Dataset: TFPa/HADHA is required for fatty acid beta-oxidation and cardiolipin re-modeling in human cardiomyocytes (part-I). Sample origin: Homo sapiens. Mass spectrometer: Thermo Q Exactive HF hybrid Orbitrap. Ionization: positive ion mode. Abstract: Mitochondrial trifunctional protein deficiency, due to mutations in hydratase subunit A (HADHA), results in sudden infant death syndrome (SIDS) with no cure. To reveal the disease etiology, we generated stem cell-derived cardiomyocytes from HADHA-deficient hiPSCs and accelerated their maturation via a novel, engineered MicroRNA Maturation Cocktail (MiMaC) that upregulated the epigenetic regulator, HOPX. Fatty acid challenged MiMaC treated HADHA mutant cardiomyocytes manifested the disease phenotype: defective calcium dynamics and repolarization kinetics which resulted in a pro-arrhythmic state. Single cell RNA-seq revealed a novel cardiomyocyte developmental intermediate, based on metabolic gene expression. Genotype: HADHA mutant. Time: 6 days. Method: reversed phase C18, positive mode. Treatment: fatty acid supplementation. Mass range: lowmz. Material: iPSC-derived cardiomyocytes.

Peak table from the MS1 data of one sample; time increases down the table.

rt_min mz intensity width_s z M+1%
0.53 159.0266 5.3e4 14 - -
0.53 214.1260 4.8e4 3 - -
0.55 182.9851 9.5e4 6 - -
0.55 214.1448 9.3e4 12 - -
0.56 167.0127 2.1e5 34 - -
0.56 187.1262 1.9e5 3 - -
0.56 228.1960 6.3e4 5 - -
0.56 211.1935 6.8e4 4 - -
0.57 308.2069 7.5e4 7 - -
0.58 196.1611 1.9e5 61 - -
0.58 210.3169 8.0e4 8 - -
0.58 217.9632 6.5e4 3 - -
0.59 135.0837 1.3e5 4 - -
0.59 413.2658 6.3e4 4 - -
0.59 303.1467 5.5e4 6 - -
0.59 408.8516 5.2e4 4 - -
0.60 190.1225 6.2e4 4 - -
0.60 282.9047 5.9e4 3 - -
0.61 282.2793 5.2e4 5 - -
0.61 214.1086 1.5e5 4 - -
0.61 196.1557 7.5e4 22 - -
0.61 216.7400 4.8e4 2 - -
0.61 213.1603 4.8e4 6 - -
0.62 211.4874 6.2e4 2 - -
0.63 183.9448 7.7e4 7 - -
0.63 159.1126 5.8e4 3 - -
0.64 449.3480 2.1e5 2 - -
0.64 280.8900 1.1e5 40 - -
0.65 210.3275 8.4e4 2 - -
0.65 247.1662 5.6e4 7 - -
0.66 146.0633 1.3e5 17 - -
0.66 346.8802 1.2e5 3 - -
0.67 142.0038 1.2e5 10 - -
0.67 237.0767 7.8e4 3 - -
0.67 228.2322 7.7e4 6 - -
0.67 516.3314 7.5e4 3 - -
0.67 459.2487 7.1e4 3 - -
0.67 161.1170 5.1e4 3 - -
0.67 502.3156 9.6e4 3 - -
0.67 437.1930 8.5e4 2 - -
0.67 212.9034 5.3e4 7 - -
0.70 255.9438 5.1e4 3 - -
0.71 178.0950 6.9e4 2 - -
0.71 186.0535 6.8e4 3 - -
0.71 414.8680 4.7e4 3 - -
0.72 135.0837 1.4e5 7 - -
0.72 142.0038 1.2e5 11 - -
0.72 140.9964 4.7e4 7 - -
0.73 225.2092 6.6e4 3 - -
0.73 313.9025 5.3e4 7 - -
0.73 193.1416 5.2e4 12 - -
0.73 258.1272 5.1e4 3 - -
0.74 214.1441 9.5e4 7 - -
0.74 339.0685 7.4e4 12 - -
0.74 210.3410 5.2e4 2 - -
0.74 212.4133 4.9e4 4 - -
0.75 282.9047 6.5e4 9 - -
0.75 158.9640 5.6e4 5 - -
0.75 193.9738 6.9e4 9 - -
0.75 186.0445 5.9e4 6 - -
0.77 214.1123 7.5e4 5 - -
0.77 370.2945 5.1e4 2 - -
0.77 350.8921 4.9e4 10 - -
0.78 258.1496 5.5e4 4 - -
0.79 214.0704 1.4e5 19 - -
0.79 152.9471 1.1e5 57 - -
0.79 278.2476 4.9e4 4 - -
0.81 328.1757 4.7e4 6 - -
0.82 135.0837 1.0e5 2 - -
0.83 392.2873 8.8e4 12 - -
0.83 136.0215 5.4e4 3 - -
0.84 146.0633 1.2e5 3 - -
0.84 122.0964 6.4e4 3 - -
0.84 353.2662 5.3e4 8 - -
0.87 135.0837 1.3e5 3 - -
0.87 139.0477 9.3e4 8 - -
0.87 356.9092 7.9e4 11 - -
0.87 214.9515 8.3e4 10 - -
0.87 214.1160 5.0e4 5 - -
0.88 173.9160 7.5e4 6 - -
0.88 213.2317 7.4e4 4 - -
0.89 196.1834 7.2e4 23 - -
0.90 198.1765 2.2e5 4 - -
0.91 208.1906 8.1e4 16 - -
0.91 208.1331 4.6e4 9 - -
0.93 196.1868 4.6e4 3 - -
0.94 210.3131 8.2e4 4 - -
0.94 260.8324 5.5e4 3 - -
0.95 217.9690 7.4e4 4 - -
0.95 213.2291 1.1e5 3 - -
0.95 159.0266 5.9e4 18 - -
0.95 136.0215 5.3e4 5 - -
0.96 142.9481 1.3e5 15 - -
0.96 308.2557 1.2e5 2 - -
0.96 217.9654 9.9e4 3 - -
0.96 218.1513 7.7e4 8 - -
0.96 268.2636 7.3e4 2 - -
0.96 214.1163 6.1e4 5 - -
0.97 170.1175 6.9e4 16 - -
0.98 142.0038 1.4e5 11 - -
0.98 280.2635 7.5e4 2 - -
0.98 279.0935 5.6e4 10 - -
0.99 267.1857 2.3e5 3 - -
0.99 210.3186 7.8e4 3 - -
0.99 306.7652 4.9e4 2 - -
1.00 214.0670 8.7e4 7 - -
1.00 247.1663 5.6e4 5 - -
1.01 135.0837 1.3e5 2 1 14
1.01 214.1475 1.3e5 15 - -
1.01 228.2323 6.3e4 13 - -
1.03 225.2093 6.8e4 5 - -
1.03 351.2564 6.1e4 3 - -
1.03 186.0445 4.8e4 2 - -
1.05 237.0765 7.7e4 6 - -
1.05 216.7373 4.7e4 3 - -
1.06 214.1087 1.3e5 2 - -
1.06 210.3289 1.3e5 2 - -
1.06 214.1121 1.1e5 18 - -
1.06 142.9963 1.1e5 2 - -
1.06 196.1558 6.8e4 13 - -
1.06 216.7334 6.5e4 2 - -
1.06 211.4939 5.9e4 4 - -
1.06 237.1711 5.6e4 12 - -
1.06 394.8103 4.9e4 8 - -
1.07 223.9880 4.9e4 10 - -
1.09 248.8068 6.2e4 3 - -
1.09 217.9480 5.7e4 2 - -
1.09 204.1052 4.6e4 4 - -
1.10 241.2274 9.2e4 6 - -
1.10 398.3264 7.8e4 2 - -
1.10 210.3328 7.1e4 3 - -
1.10 214.0597 6.8e4 2 - -
1.10 142.9480 1.1e5 2 - -
1.10 214.0313 1.1e5 20 - -
1.11 197.1675 9.5e4 9 - -
1.11 196.1834 6.9e4 16 - -
1.11 326.8227 6.5e4 4 - -
1.11 208.8910 6.3e4 8 - -
1.13 142.9963 9.8e4 6 - -
1.13 214.0349 8.7e4 9 - -
1.13 237.0766 8.1e4 5 - -
1.13 210.3393 6.9e4 3 - -
1.13 217.9410 6.6e4 2 - -
1.13 138.9066 6.2e4 3 - -
1.14 214.0637 6.2e4 5 - -
1.14 404.8394 5.0e4 4 - -
1.16 179.0637 4.7e4 5 - -
1.17 303.1467 5.8e4 3 - -
1.17 210.3464 5.2e4 4 - -
1.17 175.9130 4.7e4 12 - -
1.18 282.2793 8.2e4 2 - -
1.18 142.0975 4.8e4 6 - -
1.20 188.0615 5.1e4 6 - -
1.21 214.0671 9.6e4 4 - -
1.21 277.0979 5.6e4 4 - -
1.21 212.4179 5.2e4 4 - -
1.21 218.0843 4.9e4 11 - -
1.21 424.3414 7.5e4 2 - -
1.22 338.8490 5.7e4 7 - -
1.22 125.0822 5.2e4 2 - -
1.22 220.0510 5.1e4 4 - -
1.23 197.1676 9.6e4 11 - -
1.23 196.1560 7.3e4 17 - -
1.24 466.2927 1.1e5 2 - -
1.25 351.2563 5.2e4 7 - -
1.25 122.0964 7.1e4 13 - -
1.25 434.0166 5.1e4 3 - -
1.26 237.0764 6.9e4 2 - -
1.27 389.1116 8.9e4 2 - -
1.28 135.0837 1.6e5 16 - -
1.29 146.0634 1.4e5 6 - -
1.29 141.9587 6.9e4 4 - -
1.29 151.0965 6.7e4 2 - -
1.29 437.3452 5.9e4 4 - -
1.29 142.9963 9.6e4 10 - -
1.29 159.0266 4.8e4 15 - -
1.32 214.9508 7.4e4 6 - -
1.32 190.8480 1.0e5 43 - -
1.32 217.9681 9.7e4 5 - -
1.32 214.1486 9.5e4 8 - -
1.32 214.0671 8.4e4 5 - -
1.32 214.1155 8.2e4 6 - -
1.32 260.1506 7.5e4 4 - -
1.32 142.9183 6.5e4 2 - -
1.32 153.1386 5.3e4 3 - -
1.33 478.3217 1.3e5 2 - -
1.33 213.2336 7.3e4 6 - -
1.33 237.1712 5.1e4 7 - -
1.33 209.0806 5.1e4 3 - -
1.34 198.1959 8.2e4 4 - -
1.36 496.3402 8.3e4 2 - -
1.37 214.9541 6.7e4 12 - -
1.37 213.2308 6.2e4 13 - -
1.37 139.0477 8.2e4 12 - -
1.38 135.0837 1.7e5 9 - -
1.38 237.0766 8.3e4 5 - -
1.39 214.1120 7.6e4 11 - -
1.40 392.2874 8.8e4 5 - -
1.40 383.3087 4.7e4 16 - -
1.40 189.0732 7.3e4 4 - -
1.40 210.3171 7.1e4 2 - -
1.40 302.3052 5.5e4 5 - -
1.40 394.8098 4.8e4 3 - -
1.41 179.1431 7.1e4 2 - -
1.42 198.1957 8.6e4 3 - -
1.42 210.3234 7.0e4 5 - -
1.42 214.0587 5.2e4 2 - -
1.43 214.0335 9.8e4 7 - -
1.43 260.8326 5.4e4 10 - -
1.43 213.1604 4.7e4 16 - -
1.44 211.4865 4.8e4 2 - -
1.45 414.8679 4.7e4 6 - -
1.45 172.1526 8.2e4 3 - -
1.46 196.1802 1.9e5 142 - -
1.46 135.0837 1.4e5 2 - -
1.46 186.1853 6.2e4 4 - -
1.47 142.0038 1.3e5 4 - -
1.47 214.1461 1.1e5 17 - -
1.47 258.8355 5.7e4 20 - -
1.47 216.7356 5.5e4 2 - -
1.47 448.3498 5.0e4 3 - -
1.48 294.8656 5.0e4 4 - -
1.48 214.0310 9.2e4 15 - -
1.48 170.1174 6.8e4 3 - -
1.48 237.1712 5.2e4 12 - -
1.49 328.8199 7.0e4 6 - -
1.49 193.9739 5.8e4 3 - -
1.49 136.0216 5.3e4 3 - -
1.49 318.7913 5.0e4 3 - -
1.49 265.1436 4.7e4 9 - -
1.50 308.2071 8.5e4 16 - -
1.50 188.0616 5.8e4 4 - -
1.50 210.3318 5.3e4 2 - -
1.50 217.9490 4.9e4 2 - -
1.51 142.0038 1.1e5 2 - -
1.51 197.1676 8.5e4 15 - -
1.51 228.2323 7.2e4 14 - -
1.52 198.1960 7.6e4 4 - -
1.52 228.1961 5.6e4 5 - -
1.53 146.0634 1.7e5 16 - -
1.53 130.1648 4.9e4 3 - -
1.54 211.1934 1.2e5 6 - -
1.54 223.9881 4.6e4 4 - -
1.55 179.0637 4.8e4 4 - -
1.57 270.8612 7.9e4 7 - -
1.58 210.3420 5.4e4 2 - -
1.58 396.8073 5.1e4 5 - -
1.58 217.9379 4.9e4 3 - -
1.59 135.0837 1.7e5 7 - -
1.59 144.1747 1.6e5 59 - -
1.59 184.1444 7.4e4 10 - -
1.59 256.8203 8.0e4 2 - -
1.60 172.1332 7.2e4 3 - -
1.60 279.0936 6.2e4 4 - -
1.60 126.0550 4.7e4 5 - -
1.61 214.0704 1.7e5 9 - -
1.61 142.0039 1.4e5 8 - -
1.61 196.1833 7.7e4 34 - -
1.61 215.7823 5.9e4 3 - -
1.61 212.4173 5.5e4 2 - -
1.63 144.1383 6.2e4 11 - -
1.63 196.1555 6.1e4 8 - -
1.63 130.1532 5.0e4 8 - -
1.64 217.9282 5.1e4 2 - -
1.65 192.8452 9.7e4 19 - -
1.66 213.2320 6.1e4 5 - -
1.66 214.9522 5.4e4 7 - -
1.66 135.0837 1.7e5 6 1 16
1.66 197.1675 8.9e4 5 - -
1.67 161.1171 5.4e4 4 - -
1.68 338.8488 7.2e4 7 - -
1.68 383.3085 4.8e4 5 - -
1.68 130.1057 4.7e4 6 - -
1.69 342.1675 7.4e4 5 - -
1.69 209.0807 7.0e4 12 - -
1.69 318.7915 4.7e4 6 - -
1.70 186.0446 4.8e4 6 - -
1.70 142.0038 1.3e5 7 - -
1.70 214.1477 1.1e5 5 - -
1.70 174.1276 1.0e5 3 - -
1.70 260.1506 8.4e4 2 - -
1.70 256.1753 5.0e4 4 - -
1.70 170.1287 4.9e4 3 - -
1.72 336.8516 9.2e4 19 - -
1.73 146.0634 1.2e5 14 - -
1.74 196.1555 6.7e4 2 - -
1.74 392.2875 9.1e4 13 - -
1.74 172.1332 7.9e4 3 - -
1.75 277.0980 4.9e4 4 - -
1.76 135.0837 1.6e5 4 - -
1.76 214.9518 1.2e5 3 - -
1.76 213.2317 1.2e5 3 - -
1.76 208.1082 6.3e4 2 - -
1.76 196.1558 6.1e4 6 - -
1.77 461.2724 8.3e4 3 - -
1.77 214.1153 6.1e4 8 - -
1.78 276.1987 8.0e4 10 - -
1.78 197.1675 9.5e4 7 - -
1.78 183.9449 6.8e4 5 - -
1.78 158.9641 6.0e4 5 - -
1.79 306.7657 5.2e4 4 - -
1.79 126.0549 5.0e4 3 - -
1.79 130.0499 4.9e4 8 - -
1.80 196.1449 9.2e4 28 - -
1.80 356.9094 6.9e4 9 - -
1.80 213.1605 5.0e4 8 - -
1.81 217.9651 9.2e4 3 - -
1.81 210.3165 8.2e4 2 - -
1.81 414.2311 5.6e4 10 - -
1.81 434.0169 4.9e4 11 - -
1.81 141.9586 6.8e4 7 - -
1.81 172.1526 6.4e4 5 - -
1.82 178.0951 8.2e4 3 - -
1.83 135.0837 1.7e5 2 - -
1.83 237.0764 7.4e4 5 - -
1.83 220.0510 6.4e4 10 - -
1.84 214.1459 1.4e5 4 - -
1.84 214.0298 9.8e4 8 - -
1.84 159.0266 6.2e4 11 - -
1.85 214.0705 1.8e5 10 - -
1.85 214.1155 7.4e4 4 - -
1.85 252.8007 5.7e4 6 - -
1.86 214.1121 1.2e5 11 - -
1.86 200.8770 9.7e4 15 - -
1.86 237.1710 5.3e4 5 - -
1.87 138.0913 1.6e5 127 - -
1.87 324.3010 7.5e4 2 - -
1.87 179.1431 6.7e4 3 - -
1.87 140.9965 5.1e4 6 - -
1.88 263.2368 7.5e4 2 - -
1.88 216.7337 5.4e4 4 - -
1.88 196.1559 5.3e4 4 - -
1.89 210.3269 1.2e5 2 - -
1.89 353.2663 8.6e4 4 - -
1.89 138.9066 7.0e4 3 - -
1.91 211.4938 4.6e4 3 - -
1.93 231.1429 6.4e4 4 - -
1.93 272.1505 5.5e4 6 - -
1.94 146.0634 1.4e5 16 - -
1.94 214.0670 8.3e4 11 - -
1.94 254.8238 7.2e4 11 - -
1.94 130.1532 6.3e4 12 - -
1.96 480.1568 1.2e5 2 - -
1.96 463.1299 1.1e5 2 - -
1.96 508.1880 7.9e4 2 - -
1.96 297.0824 7.0e4 2 - -
1.96 214.1124 1.3e5 3 - -
1.96 228.2322 7.4e4 3 - -
1.96 217.0976 5.0e4 5 - -
1.99 214.0583 5.6e4 5 - -
2.00 258.8178 5.0e4 2 - -
2.01 381.2827 6.3e4 2 - -
2.02 237.1711 5.3e4 6 - -
2.03 207.1237 6.8e4 4 - -
2.03 188.0614 5.0e4 18 - -
2.03 193.1415 4.9e4 15 - -
2.04 142.0038 1.3e5 3 - -
2.04 250.8037 8.3e4 8 - -
2.04 252.8006 6.3e4 5 - -
2.04 196.1554 6.0e4 9 - -
2.04 163.1296 5.4e4 8 - -
2.04 193.9739 5.2e4 6 - -
2.04 190.1225 6.7e4 2 - -
2.06 190.0500 6.7e4 2 - -
2.06 318.7910 4.8e4 4 - -
2.07 214.1086 1.7e5 10 - -
2.07 279.1767 5.3e4 12 - -
2.07 197.1676 9.6e4 25 - -
2.07 228.1960 6.3e4 3 - -
2.07 167.0337 4.8e4 3 - -
2.08 135.0838 2.0e5 19 - -
2.08 130.1647 6.5e4 9 - -
2.08 524.3711 6.0e4 2 - -
2.10 146.0634 1.5e5 5 - -
2.10 302.3052 5.4e4 6 - -
2.10 126.0550 5.1e4 7 - -
2.10 225.2092 1.3e5 15 - -
2.11 178.1227 9.0e4 10 - -
2.12 301.1944 5.1e4 4 - -
2.14 130.1532 5.7e4 6 - -
2.14 196.1551 5.2e4 2 - -
2.14 136.0216 5.4e4 7 - -
2.14 132.1657 4.7e4 17 - -
2.15 342.1676 8.5e4 9 - -
2.15 270.8610 8.0e4 2 - -
2.15 184.1444 7.4e4 13 - -
2.15 404.8388 4.9e4 35 - -
2.16 210.3129 8.9e4 5 - -
2.16 157.1165 7.9e4 11 - -
2.16 167.1008 5.5e4 5 - -
2.16 217.0975 5.0e4 6 - -
2.17 214.0705 1.6e5 11 - -
2.17 414.8685 6.2e4 3 - -
2.17 318.7912 5.0e4 6 - -
2.17 213.1910 4.8e4 20 - -
2.18 213.2326 1.0e5 8 - -
2.18 214.9519 1.0e5 8 - -
2.18 428.3733 9.0e4 3 - -
2.18 142.9386 8.4e4 5 - -
2.19 135.0838 2.0e5 7 - -
